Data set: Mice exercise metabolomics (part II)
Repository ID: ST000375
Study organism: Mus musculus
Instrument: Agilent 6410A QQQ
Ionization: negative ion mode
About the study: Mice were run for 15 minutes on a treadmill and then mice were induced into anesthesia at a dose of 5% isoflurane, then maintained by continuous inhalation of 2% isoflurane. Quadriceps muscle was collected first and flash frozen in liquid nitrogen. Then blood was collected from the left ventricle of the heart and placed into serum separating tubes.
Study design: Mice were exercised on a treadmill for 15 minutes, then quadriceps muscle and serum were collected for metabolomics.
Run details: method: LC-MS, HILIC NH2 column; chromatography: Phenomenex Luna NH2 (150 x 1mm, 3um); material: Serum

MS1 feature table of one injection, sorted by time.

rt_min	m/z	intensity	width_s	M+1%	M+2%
17.08	436.828	8.6e2	14	-	-
17.08	546.725	8.5e2	21	-	-
17.10	722.702	1.3e3	39	-	-
17.11	198.920	3.9e3	46	-	-
17.13	252.849	2.1e3	37	-	-
17.15	640.701	2.1e3	41	-	-
17.15	190.893	1.3e3	21	-	-
17.16	230.914	1.3e3	33	-	-
17.16	626.702	1.3e3	27	-	-
17.18	492.783	9.4e2	13	-	-
17.20	488.793	2.4e3	45	-	-
17.20	370.836	2.2e3	42	-	-
17.20	508.768	1.9e3	45	-	-
17.21	350.827	3.1e3	44	-	-
17.21	312.877	2.9e3	34	-	-
17.21	470.812	2.2e3	41	-	-
17.21	474.802	9.6e2	22	-	-
17.21	740.676	9.0e2	29	-	-
17.23	702.720	1.7e3	33	-	-
17.23	370.998	1.0e3	26	-	-
17.25	178.940	9.1e2	26	-	-
17.26	412.882	2.4e3	28	-	-
17.26	590.739	9.1e2	34	-	-
17.28	588.738	3.3e3	37	-	-
17.28	684.746	2.6e3	36	-	-
17.28	724.674	1.9e3	33	-	-
17.28	836.653	1.8e3	31	-	-
17.30	332.880	4.0e3	39	-	-
17.30	372.838	3.1e3	44	-	-
17.30	196.945	1.5e3	7	-	-
17.30	356.848	1.3e3	27	-	-
17.30	233.040	1.1e3	31	-	-
17.30	312.816	9.0e2	12	-	-
17.30	708.696	8.9e2	36	-	-
17.31	586.771	3.0e3	41	-	-
17.31	158.927	3.0e3	32	-	-
17.31	566.788	2.7e3	34	-	-
17.31	686.717	2.4e3	30	-	-
17.31	838.650	8.9e2	19	-	-
17.33	958.972	1.3e3	143	-	-
